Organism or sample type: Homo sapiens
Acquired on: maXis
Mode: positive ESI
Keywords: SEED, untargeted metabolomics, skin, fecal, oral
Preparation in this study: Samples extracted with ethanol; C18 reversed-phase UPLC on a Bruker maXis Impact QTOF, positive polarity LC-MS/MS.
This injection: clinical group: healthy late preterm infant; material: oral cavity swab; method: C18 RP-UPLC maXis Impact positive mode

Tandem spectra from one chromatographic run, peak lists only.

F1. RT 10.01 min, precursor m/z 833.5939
87.0444 | 13
99.0818 | 39
108.0863 | 21
115.0760 | 41
117.0914 | 100
157.1072 | 35
157.1215 | 54
175.1329 | 78
186.1253 | 32
233.1747 | 53
234.1798 | 12
291.2179 | 11
313.2026 | 12
331.2109 | 29
349.2615 | 13
387.2380 | 13
389.2519 | 57
390.2554 | 14
445.2789 | 14
447.2939 | 72
448.2984 | 18
503.3182 | 10
505.3336 | 52
506.3443 | 19
563.3777 | 61
564.3749 | 13
619.4014 | 12
621.4146 | 44
622.4209 | 21
677.4489 | 13
679.4626 | 41
680.4640 | 18
737.5027 | 34
738.5096 | 17
795.5467 | 27
796.5537 | 16

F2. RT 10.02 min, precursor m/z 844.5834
99.0806 | 2
115.0762 | 2
117.0914 | 5
157.1036 | 2
157.1221 | 2
175.1331 | 5
186.1246 | 4
215.1452 | 2
233.1757 | 3
244.1658 | 2
273.1868 | 1
313.1970 | 2
331.2087 | 2
337.1073 | 1
389.2516 | 5
390.2555 | 1
445.2784 | 1
447.2933 | 7
448.2950 | 2
505.3365 | 6
506.3369 | 2
563.3762 | 5
564.3842 | 2
619.4011 | 1
621.4199 | 5
622.4215 | 2
679.4631 | 6
680.4655 | 1
737.5042 | 4
738.5101 | 2
795.5447 | 4
796.5452 | 1
841.5876 | 1
841.9169 | 1
842.5995 | 1
844.5834 | 100

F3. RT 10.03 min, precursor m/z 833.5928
87.0454 | 13
99.0808 | 40
101.0973 | 12
108.0860 | 29
115.0759 | 52
117.0915 | 100
157.1071 | 26
157.1216 | 47
175.1341 | 89
186.1248 | 30
215.1460 | 18
233.1754 | 57
291.2175 | 16
313.1978 | 17
331.2099 | 25
371.2390 | 14
387.2355 | 13
389.2503 | 55
445.2810 | 17
447.2929 | 81
448.2960 | 20
503.3199 | 17
505.3347 | 63
506.3382 | 18
561.3582 | 14
563.3759 | 65
564.3788 | 16
621.4189 | 51
622.4175 | 22
677.4437 | 13
679.4592 | 52
680.4639 | 25
737.5026 | 40
738.5038 | 20
795.5453 | 31
796.5474 | 18

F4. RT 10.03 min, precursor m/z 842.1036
87.0444 | 19
99.0811 | 34
115.0772 | 41
117.0911 | 92
137.1082 | 16
157.1054 | 43
157.1228 | 49
175.1340 | 95
186.1255 | 65
215.1451 | 31
233.1767 | 52
244.1668 | 26
273.1885 | 27
291.2166 | 27
313.1988 | 25
331.2075 | 40
371.2373 | 18
389.2514 | 72
447.2924 | 96
448.2966 | 31
503.3152 | 16
505.3346 | 100
506.3390 | 28
561.3609 | 17
563.3782 | 97
564.3765 | 23
619.4047 | 16
621.4175 | 92
622.4241 | 31
677.4410 | 17
679.4589 | 78
680.4627 | 27
737.5026 | 73
738.5051 | 34
795.5408 | 50
796.5461 | 21

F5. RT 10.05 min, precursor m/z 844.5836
99.0809 | 2
115.0761 | 2
117.0912 | 5
157.1038 | 2
157.1222 | 2
175.1330 | 4
186.1239 | 3
206.1408 | 1
215.1449 | 2
233.1749 | 3
244.1664 | 1
273.1883 | 1
313.2007 | 2
331.2113 | 2
371.2411 | 1
389.2523 | 5
390.2547 | 1
445.2794 | 1
447.2921 | 6
448.2955 | 2
505.3346 | 6
506.3398 | 2
561.3625 | 1
563.3772 | 6
564.3801 | 2
621.4188 | 5
622.4226 | 2
677.4478 | 1
679.4636 | 5
680.4643 | 2
737.5015 | 4
738.5035 | 1
795.5431 | 3
796.5460 | 2
841.9187 | 1
844.5834 | 100

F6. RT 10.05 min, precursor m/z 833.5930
87.0438 | 14
99.0807 | 31
108.0860 | 19
115.0760 | 41
117.0913 | 100
137.1072 | 12
157.1043 | 30
157.1229 | 41
175.1335 | 77
186.1253 | 32
215.1466 | 14
233.1749 | 49
291.2181 | 12
313.1988 | 20
331.2096 | 19
371.2417 | 12
387.2378 | 11
389.2500 | 52
445.2759 | 12
447.2930 | 60
448.2988 | 18
503.3184 | 16
505.3351 | 54
506.3382 | 18
563.3763 | 52
564.3801 | 17
619.4069 | 12
621.4183 | 48
622.4185 | 19
677.4438 | 12
679.4604 | 47
680.4648 | 17
737.5031 | 42
738.5067 | 17
795.5460 | 29
796.5482 | 14

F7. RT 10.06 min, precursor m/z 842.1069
87.0442 | 12
99.0806 | 35
115.0756 | 35
117.0912 | 84
157.1043 | 47
157.1234 | 44
175.1330 | 85
186.1249 | 55
206.1390 | 12
215.1463 | 34
233.1745 | 47
244.1653 | 16
273.1885 | 20
291.2202 | 12
313.2005 | 20
331.2115 | 26
371.2402 | 13
389.2524 | 70
445.2733 | 15
447.2936 | 100
448.2983 | 27
503.3221 | 16
505.3338 | 97
506.3369 | 28
561.3608 | 19
563.3755 | 90
564.3785 | 27
619.4016 | 12
621.4192 | 80
622.4225 | 32
679.4596 | 72
680.4643 | 34
737.5022 | 69
738.5057 | 29
795.5454 | 51
796.5481 | 17

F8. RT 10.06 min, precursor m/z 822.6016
59.0504 | 4
79.0666 | 4
87.0444 | 37
97.0657 | 7
99.0812 | 35
100.0849 | 4
101.0962 | 9
108.0861 | 75
115.0757 | 46
116.0784 | 4
117.0913 | 100
118.0942 | 9
137.1074 | 39
157.1224 | 50
158.1243 | 4
159.1370 | 6
166.1281 | 18
173.1167 | 7
175.1334 | 91
176.1360 | 8
195.1481 | 4
204.1541 | 9
215.1614 | 6
231.1608 | 8
233.1751 | 50
234.1779 | 9
273.2051 | 4
291.2171 | 18
309.2275 | 6
349.2617 | 7
365.1343 | 3
367.2679 | 8
407.3008 | 4
425.3098 | 8
483.3591 | 6
541.3971 | 4

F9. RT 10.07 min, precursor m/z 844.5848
81.0320 | 1
87.0449 | 1
99.0804 | 2
115.0761 | 2
117.0917 | 5
157.1047 | 3
157.1214 | 3
175.1333 | 4
186.1249 | 4
215.1469 | 2
233.1763 | 2
244.1682 | 1
273.1894 | 1
313.1990 | 1
331.2115 | 2
371.2407 | 1
389.2520 | 5
390.2559 | 1
445.2790 | 1
447.2942 | 6
448.2962 | 2
505.3357 | 6
506.3395 | 2
561.3603 | 1
563.3789 | 5
564.3781 | 2
619.4070 | 1
621.4196 | 6
622.4243 | 2
679.4609 | 5
680.4684 | 2
737.5018 | 4
738.5052 | 2
795.5446 | 4
796.5478 | 1
844.5844 | 100

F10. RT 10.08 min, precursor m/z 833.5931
87.0447 | 14
99.0813 | 27
108.0867 | 24
115.0759 | 44
117.0914 | 100
157.1040 | 29
157.1228 | 50
175.1339 | 86
186.1254 | 39
215.1462 | 13
233.1750 | 47
313.2004 | 18
331.2083 | 20
371.2425 | 15
387.2344 | 17
389.2513 | 53
445.2772 | 16
447.2934 | 72
448.2975 | 21
503.3179 | 20
505.3348 | 70
506.3400 | 18
561.3600 | 16
563.3784 | 67
564.3786 | 18
619.4049 | 14
621.4214 | 56
622.4208 | 19
677.4442 | 14
679.4601 | 53
680.4636 | 20
737.5033 | 47
738.5028 | 18
795.5435 | 37
796.5471 | 16
830.0654 | 21

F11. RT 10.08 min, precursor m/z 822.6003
59.0521 | 3
79.0652 | 5
81.0711 | 3
87.0446 | 35
97.0631 | 4
99.0811 | 32
101.0966 | 8
108.0866 | 67
115.0756 | 69
116.0799 | 3
117.0913 | 100
118.0949 | 10
137.1077 | 31
157.1229 | 52
158.1246 | 6
159.1393 | 8
166.1271 | 22
173.1185 | 7
175.1340 | 86
176.1370 | 10
195.1493 | 6
204.1554 | 6
215.1655 | 4
224.1704 | 3
231.1620 | 8
233.1759 | 54
234.1791 | 7
251.1888 | 7
291.2175 | 13
309.2260 | 9
337.1037 | 4
349.2615 | 3
367.2728 | 17
425.3109 | 13
483.3531 | 5
679.4612 | 4

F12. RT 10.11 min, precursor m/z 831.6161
87.0441 | 19
99.0809 | 35
108.0861 | 15
115.0759 | 51
117.0915 | 100
157.1056 | 25
157.1231 | 50
175.1333 | 70
186.1243 | 31
215.1474 | 12
233.1738 | 37
291.2166 | 15
313.1999 | 21
331.2111 | 22
371.2424 | 15
387.2352 | 12
389.2526 | 68
445.2771 | 17
447.2925 | 79
448.2962 | 15
503.3174 | 19
505.3344 | 62
506.3358 | 14
561.3643 | 13
563.3770 | 60
564.3847 | 15
619.4019 | 17
621.4209 | 53
622.4226 | 19
679.4612 | 46
680.4670 | 22
737.5005 | 52
738.5062 | 17
795.5450 | 37
829.5596 | 92
830.0632 | 87

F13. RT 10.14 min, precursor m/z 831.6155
87.0451 | 8
99.0811 | 23
108.0856 | 12
115.0762 | 22
117.0913 | 60
157.1051 | 14
157.1216 | 23
175.1339 | 50
186.1238 | 14
215.1469 | 9
233.1748 | 31
313.2009 | 9
331.2084 | 12
387.2326 | 7
389.2522 | 33
390.2529 | 9
445.2783 | 12
447.2962 | 38
448.2999 | 8
503.3160 | 12
505.3355 | 39
506.3388 | 8
561.3611 | 8
563.3784 | 32
564.3810 | 8
619.4089 | 7
621.4189 | 40
622.4226 | 12
677.4479 | 8
679.4576 | 29
680.4637 | 10
737.5017 | 26
795.5469 | 16
796.5477 | 11
829.5623 | 100
830.0604 | 93

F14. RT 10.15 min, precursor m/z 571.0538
89.0605 | 6
174.0704 | 6
175.0726 | 4
203.0930 | 8
204.0915 | 5
209.0347 | 6
232.1169 | 5
233.1087 | 5
247.0487 | 4
249.0624 | 7
261.1090 | 4
262.1302 | 4
331.2142 | 4
337.1078 | 6
347.1383 | 5
365.1428 | 9
389.2566 | 5
447.3003 | 5
481.2386 | 4
505.3353 | 6
506.3386 | 6
563.3819 | 6
569.3391 | 4
571.0533 | 100

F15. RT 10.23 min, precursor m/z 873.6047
99.0807 | 3
115.0761 | 3
117.0908 | 7
157.1043 | 4
157.1229 | 4
175.1331 | 6
177.1180 | 1
186.1251 | 4
215.1468 | 2
233.1750 | 5
244.1667 | 2
273.1884 | 2
291.2201 | 1
313.2017 | 1
371.2458 | 1
389.2510 | 5
445.2790 | 1
447.2925 | 7
448.2969 | 2
503.3207 | 1
505.3362 | 8
506.3444 | 2
561.3642 | 1
563.3770 | 5
564.3815 | 3
621.4182 | 8
622.4279 | 2
679.4589 | 6
680.4678 | 2
737.5034 | 7
738.5049 | 3
795.5430 | 4
796.5457 | 2
853.5887 | 3
871.1292 | 1
873.6044 | 100

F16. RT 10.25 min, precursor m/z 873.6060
81.0324 | 1
99.0811 | 3
115.0750 | 2
117.0915 | 7
157.1047 | 3
157.1219 | 4
175.1337 | 5
186.1243 | 6
215.1464 | 3
233.1748 | 3
244.1673 | 3
273.1900 | 2
313.1983 | 1
331.2099 | 2
389.2506 | 5
447.2922 | 7
448.2963 | 2
503.3207 | 1
505.3373 | 7
506.3355 | 2
561.3637 | 1
563.3748 | 7
564.3774 | 2
619.4078 | 1
621.4190 | 7
622.4230 | 3
679.4598 | 6
680.4607 | 3
737.5034 | 7
738.5042 | 2
795.5388 | 5
796.5474 | 2
853.5860 | 2
854.5892 | 2
871.1336 | 2
873.6035 | 100

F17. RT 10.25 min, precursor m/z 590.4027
115.0736 | 2
117.0904 | 3
155.0811 | 3
174.0741 | 4
175.0709 | 2
203.0935 | 7
207.0181 | 3
209.0323 | 4
232.1128 | 6
233.1172 | 2
233.1751 | 2
247.0459 | 3
249.0646 | 6
251.0619 | 2
261.1371 | 3
289.1009 | 2
305.0902 | 2
307.1079 | 4
313.1991 | 2
365.1456 | 3
380.2496 | 2
389.2544 | 6
438.2914 | 4
447.2925 | 8
448.2943 | 2
481.2343 | 2
503.3180 | 2
505.3393 | 7
563.3750 | 6
587.5483 | 2
590.4012 | 100

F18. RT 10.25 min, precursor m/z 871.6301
87.0449 | 22
99.0804 | 45
115.0758 | 41
117.0915 | 82
157.1048 | 44
157.1225 | 57
175.1330 | 90
186.1251 | 57
215.1467 | 36
233.1737 | 56
244.1668 | 21
273.1883 | 22
291.2150 | 21
302.2094 | 18
313.1975 | 20
331.2092 | 26
389.2520 | 84
445.2810 | 20
447.2926 | 100
448.2947 | 25
503.3187 | 23
505.3352 | 96
506.3390 | 28
563.3765 | 91
564.3829 | 31
621.4194 | 89
622.4214 | 26
677.4457 | 19
679.4622 | 96
680.4640 | 34
737.5019 | 81
738.5002 | 32
795.5452 | 61
796.5450 | 22
853.5854 | 54
854.5878 | 19

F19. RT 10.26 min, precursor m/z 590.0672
99.0814 | 2
115.0754 | 3
155.0785 | 5
174.0731 | 9
175.0721 | 2
175.1311 | 2
203.0951 | 6
204.0923 | 3
209.0322 | 3
232.1147 | 6
233.1130 | 2
247.0473 | 3
249.0631 | 7
251.0581 | 2
261.1369 | 3
307.1056 | 3
331.2121 | 3
347.1387 | 2
365.1457 | 3
371.2432 | 2
380.2491 | 2
389.2508 | 7
409.2733 | 3
447.2933 | 5
448.2955 | 2
467.3070 | 2
467.8152 | 2
481.2279 | 2
496.3393 | 3
505.3338 | 3
506.3355 | 2
563.3742 | 7
590.0664 | 100

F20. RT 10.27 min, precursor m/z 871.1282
99.0809 | 39
115.0755 | 48
117.0918 | 97
157.1041 | 45
157.1218 | 57
175.1333 | 81
186.1252 | 64
215.1472 | 37
233.1751 | 65
244.1674 | 24
273.1880 | 20
291.2172 | 20
313.2000 | 27
331.2100 | 25
371.2467 | 15
389.2522 | 60
429.2825 | 16
445.2764 | 21
447.2923 | 100
448.2983 | 21
505.3347 | 81
506.3351 | 27
563.3753 | 86
564.3825 | 25
619.4047 | 17
621.4205 | 80
622.4175 | 29
679.4598 | 84
680.4618 | 39
737.5021 | 83
738.5032 | 35
795.5486 | 62
796.5422 | 24
853.5853 | 36
854.5886 | 20
871.1281 | 17

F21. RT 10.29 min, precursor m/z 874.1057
99.0798 | 2
115.0753 | 2
117.0914 | 6
157.1046 | 3
157.1226 | 3
175.1337 | 4
186.1251 | 5
215.1459 | 2
233.1753 | 2
244.1663 | 2
273.1875 | 1
313.2005 | 2
331.2108 | 2
389.2504 | 5
390.2555 | 1
445.2796 | 1
447.2939 | 8
448.2982 | 2
505.3356 | 7
506.3402 | 2
563.3757 | 6
564.3794 | 2
621.4196 | 7
622.4224 | 2
679.4594 | 6
680.4619 | 3
737.5018 | 6
738.5027 | 3
795.5439 | 5
796.5464 | 2
853.5860 | 3
854.5873 | 2
871.1318 | 1
871.6262 | 1
872.5979 | 9
874.1064 | 100

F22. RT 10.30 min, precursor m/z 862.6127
87.0445 | 20
99.0812 | 33
108.0861 | 14
115.0753 | 36
117.0915 | 100
137.1077 | 13
157.1059 | 32
157.1224 | 46
175.1333 | 81
186.1252 | 33
233.1746 | 44
291.2166 | 13
313.1996 | 19
331.2098 | 23
389.2513 | 53
445.2800 | 14
447.2945 | 62
448.2974 | 25
503.3202 | 14
505.3344 | 62
506.3338 | 17
563.3782 | 53
564.3803 | 19
621.4193 | 53
622.4230 | 19
677.4484 | 14
679.4611 | 56
680.4714 | 23
737.5008 | 45
738.5024 | 21
795.5433 | 40
796.5495 | 18
853.5818 | 21
858.5818 | 16
859.0844 | 32
859.5880 | 23

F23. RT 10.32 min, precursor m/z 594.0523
155.0812 | 7
174.0712 | 27
175.0725 | 9
175.1342 | 6
183.0783 | 8
203.0929 | 14
204.0908 | 10
207.0167 | 8
209.0303 | 17
211.0277 | 6
232.1150 | 22
233.1150 | 8
247.0496 | 23
249.0615 | 19
251.0524 | 13
261.1324 | 8
305.0905 | 9
307.1061 | 16
309.1020 | 8
313.1964 | 6
365.1466 | 16
367.1460 | 9
389.2554 | 6
423.1910 | 11
447.2965 | 9
481.2265 | 9
505.3317 | 12
506.3384 | 10
539.2723 | 12
563.3775 | 17
564.3789 | 6
590.0601 | 7
590.3969 | 32
590.7360 | 100
591.0711 | 65
591.4027 | 25

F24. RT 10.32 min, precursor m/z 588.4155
99.0810 | 32
117.0912 | 67
155.0790 | 25
157.1055 | 25
174.0710 | 100
175.0712 | 32
175.1329 | 29
186.1226 | 28
203.0942 | 87
204.0928 | 57
232.1152 | 80
247.0491 | 30
249.0619 | 49
261.1363 | 36
290.1566 | 27
313.2025 | 34
331.2100 | 24
365.1464 | 28
371.2401 | 44
380.2438 | 43
389.2524 | 56
390.2537 | 22
409.2675 | 45
438.2936 | 52
445.2780 | 24
447.2958 | 88
448.2976 | 35
505.3367 | 63
506.3379 | 22
563.3802 | 45

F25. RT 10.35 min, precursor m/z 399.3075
105.0345 | 3
115.9645 | 4
396.4192 | 14
397.2905 | 3
397.4241 | 8
399.3086 | 100

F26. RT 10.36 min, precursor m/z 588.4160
115.0751 | 38
117.0880 | 44
142.0687 | 31
174.0737 | 78
175.0714 | 51
175.1324 | 61
186.1230 | 32
203.0941 | 65
211.0273 | 36
232.1147 | 44
233.1131 | 30
247.0491 | 42
249.0586 | 40
250.0657 | 27
261.1334 | 29
307.1011 | 40
313.2013 | 42
331.2141 | 31
351.2261 | 30
389.2495 | 84
409.2692 | 66
409.7666 | 33
438.7958 | 29
447.2938 | 100
467.8116 | 27
481.2273 | 38
496.3220 | 29
505.3309 | 39
525.3494 | 42
539.2706 | 29
563.3723 | 73

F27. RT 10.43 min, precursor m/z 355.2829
105.0324 | 8
353.2222 | 5
355.2827 | 100

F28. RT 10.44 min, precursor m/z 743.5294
99.0808 | 29
117.0913 | 91
157.1038 | 35
157.1219 | 44
175.1330 | 79
186.1226 | 40
215.1435 | 37
233.1753 | 42
313.1978 | 44
337.1034 | 25
351.2257 | 31
380.2480 | 35
380.7455 | 40
389.2505 | 50
409.2693 | 67
438.2916 | 78
438.7867 | 27
447.2945 | 75
467.3108 | 65
467.8087 | 44
496.3303 | 100
496.8321 | 32
505.3365 | 76
525.3471 | 45
525.8555 | 29
554.3759 | 49
554.8741 | 29
563.3744 | 63
583.3848 | 35
583.8915 | 29
612.4059 | 31
621.4219 | 60
679.4578 | 47
680.4620 | 33
737.5065 | 69
738.5098 | 35

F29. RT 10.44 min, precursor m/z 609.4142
99.0797 | 2
115.0754 | 2
117.0909 | 4
155.0791 | 3
174.0722 | 5
175.0692 | 2
175.1338 | 3
203.0954 | 3
232.1143 | 5
233.1139 | 2
233.1766 | 2
247.0457 | 2
307.1031 | 2
313.1963 | 2
331.2087 | 2
365.1458 | 5
371.2418 | 3
389.2506 | 5
409.2662 | 3
438.2887 | 3
447.2939 | 6
467.3110 | 3
496.3317 | 3
505.3380 | 6
506.3398 | 2
539.2701 | 2
563.3774 | 6
564.3735 | 2
597.3162 | 2
603.4063 | 2
609.4137 | 100

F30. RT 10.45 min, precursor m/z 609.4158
117.0911 | 4
155.0775 | 2
174.0726 | 2
175.0692 | 3
175.1320 | 4
203.0940 | 6
204.0902 | 2
232.1141 | 5
233.1119 | 2
247.0460 | 2
249.0634 | 3
261.1366 | 3
307.1066 | 2
313.1965 | 4
331.2078 | 2
365.1420 | 3
371.2354 | 3
389.2507 | 6
409.2695 | 2
423.1898 | 2
438.2914 | 4
438.7963 | 2
447.2925 | 6
448.2961 | 2
467.3076 | 4
481.2319 | 2
496.8362 | 2
505.3398 | 6
525.3510 | 2
563.3719 | 5
564.3832 | 2
597.3109 | 2
609.4145 | 100

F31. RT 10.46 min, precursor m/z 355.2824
105.0345 | 6
115.9630 | 5
355.2832 | 100

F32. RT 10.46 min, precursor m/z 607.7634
115.0741 | 24
117.0915 | 55
155.0789 | 25
174.0733 | 65
175.1327 | 51
186.1232 | 32
203.0925 | 47
204.0897 | 31
232.1139 | 53
249.0629 | 27
261.1363 | 31
313.2002 | 41
351.2223 | 26
371.2425 | 31
389.2525 | 70
409.2701 | 49
438.2891 | 23
438.7877 | 29
439.2882 | 20
445.2814 | 22
447.2938 | 100
448.2890 | 33
467.3098 | 21
496.3308 | 25
505.3340 | 68
525.3497 | 28
525.8508 | 28
554.3775 | 20
563.3754 | 75
564.3785 | 30

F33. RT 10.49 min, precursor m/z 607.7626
99.0803 | 25
115.0757 | 24
117.0901 | 59
155.0799 | 29
174.0721 | 62
175.0694 | 22
175.1309 | 44
186.1252 | 23
203.0936 | 76
204.0892 | 21
232.1132 | 57
261.1370 | 43
313.1984 | 47
331.2084 | 25
342.2175 | 23
351.2274 | 24
371.2391 | 25
380.2456 | 54
389.2521 | 82
390.2578 | 23
409.2680 | 61
409.7651 | 23
438.2891 | 57
438.7894 | 28
447.2931 | 88
448.2956 | 22
467.3108 | 51
496.3258 | 22
496.8333 | 26
505.3344 | 100
525.3587 | 27
525.8490 | 25
563.3782 | 66
597.3162 | 28

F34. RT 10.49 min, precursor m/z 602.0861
99.0805 | 17
115.0761 | 31
117.0913 | 48
175.1331 | 48
186.1238 | 26
203.0926 | 21
232.1156 | 18
233.1750 | 26
244.1666 | 17
255.1588 | 17
313.1993 | 33
331.2095 | 31
351.2265 | 28
365.1356 | 23
371.2434 | 17
380.2456 | 48
380.7462 | 21
387.2359 | 20
389.2513 | 87
390.2553 | 20
409.2677 | 45
409.7714 | 19
429.2824 | 25
438.2898 | 52
438.7867 | 21
447.2942 | 100
448.2949 | 27
467.3100 | 39
467.8148 | 19
496.3307 | 48
496.8296 | 18
505.3324 | 51
506.3428 | 16
525.3527 | 27
561.3628 | 19
563.3804 | 46

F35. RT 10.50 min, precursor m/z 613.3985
117.0904 | 3
174.0716 | 12
175.0696 | 4
175.1340 | 3
203.0939 | 11
204.0919 | 3
207.0148 | 3
209.0323 | 7
232.1150 | 8
247.0471 | 7
249.0625 | 11
251.0578 | 5
261.1354 | 5
262.1348 | 3
289.0934 | 3
305.0892 | 3
307.1050 | 8
309.0976 | 4
365.1472 | 7
367.1401 | 3
389.2535 | 4
423.1881 | 9
447.2911 | 5
481.2310 | 5
483.2232 | 4
505.3370 | 6
539.2744 | 7
563.3795 | 4
597.3138 | 5
609.4176 | 6
609.7493 | 47
610.0843 | 100
610.3434 | 5
610.4165 | 50
610.7520 | 17
611.0864 | 8

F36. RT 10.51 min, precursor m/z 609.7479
115.0756 | 2
117.0911 | 3
157.1052 | 2
157.1201 | 2
174.0719 | 5
175.0704 | 3
175.1347 | 2
186.1247 | 2
203.0921 | 3
204.0928 | 2
209.0323 | 2
232.1153 | 4
249.0634 | 3
261.1337 | 2
307.1028 | 2
313.1981 | 3
331.2122 | 2
365.1486 | 2
371.2420 | 2
380.2442 | 3
389.2499 | 5
409.2681 | 3
423.1901 | 2
438.2878 | 2
438.7921 | 2
447.2929 | 8
448.3000 | 2
467.3122 | 2
496.3310 | 2
505.3347 | 6
525.3495 | 2
563.3792 | 7
564.3790 | 2
597.3138 | 2
609.7487 | 100

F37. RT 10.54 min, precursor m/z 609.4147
117.0918 | 5
155.0804 | 3
174.0719 | 6
175.0719 | 2
175.1328 | 2
186.1243 | 2
203.0939 | 5
209.0344 | 2
232.1163 | 4
249.0647 | 4
261.1370 | 3
307.1048 | 2
313.1985 | 2
331.2119 | 3
365.1452 | 3
371.2387 | 2
380.2476 | 3
389.2520 | 7
409.2678 | 2
438.2883 | 2
438.7884 | 2
447.2921 | 8
448.2976 | 2
467.3098 | 4
467.8082 | 2
481.2317 | 2
496.3305 | 3
496.8354 | 2
505.3383 | 7
525.3528 | 2
563.3790 | 6
564.3760 | 2
597.3145 | 2
609.4145 | 100

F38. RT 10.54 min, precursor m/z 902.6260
87.0436 | 2
99.0797 | 3
115.0759 | 2
117.0916 | 6
157.1040 | 5
157.1224 | 5
175.1335 | 5
186.1244 | 5
215.1463 | 3
233.1748 | 4
244.1671 | 2
273.1888 | 3
291.2158 | 2
313.1993 | 1
331.2109 | 2
389.2531 | 6
447.2937 | 8
448.2954 | 2
505.3358 | 8
506.3378 | 2
563.3766 | 8
564.3770 | 3
621.4196 | 8
622.4233 | 2
679.4609 | 7
680.4597 | 3
735.4884 | 1
737.5023 | 7
738.5067 | 3
795.5468 | 6
796.5495 | 2
853.5843 | 5
854.5813 | 2
900.1441 | 2
900.6528 | 2
902.6268 | 100

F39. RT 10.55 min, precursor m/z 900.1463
87.0437 | 12
99.0810 | 36
115.0763 | 30
117.0914 | 100
157.1051 | 41
157.1223 | 61
166.1299 | 17
175.1329 | 90
186.1247 | 64
215.1472 | 25
233.1745 | 67
244.1674 | 22
273.1831 | 17
291.2160 | 18
313.1972 | 15
331.2131 | 25
389.2532 | 53
447.2919 | 79
448.2965 | 12
505.3340 | 68
506.3382 | 15
561.3589 | 15
563.3752 | 79
564.3781 | 27
621.4166 | 75
622.4238 | 27
679.4617 | 81
680.4642 | 30
681.4570 | 15
737.5004 | 75
738.5045 | 24
795.5417 | 57
796.5466 | 37
853.5773 | 31
854.6025 | 14
900.1437 | 17

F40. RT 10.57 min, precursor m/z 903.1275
87.0454 | 1
99.0809 | 4
115.0763 | 3
117.0912 | 9
157.1060 | 4
157.1210 | 5
175.1333 | 7
186.1243 | 6
215.1449 | 3
233.1740 | 3
273.1891 | 2
302.2090 | 1
313.1983 | 2
331.2159 | 2
389.2538 | 6
447.2927 | 7
448.3015 | 2
505.3328 | 9
506.3387 | 2
561.3504 | 2
563.3773 | 9
564.3810 | 3
619.3921 | 2
621.4186 | 9
622.4208 | 3
679.4610 | 8
680.4651 | 3
737.5034 | 7
738.5071 | 4
795.5443 | 6
796.5511 | 3
853.5867 | 5
854.5995 | 2
900.6484 | 2
901.6189 | 2
903.1281 | 100
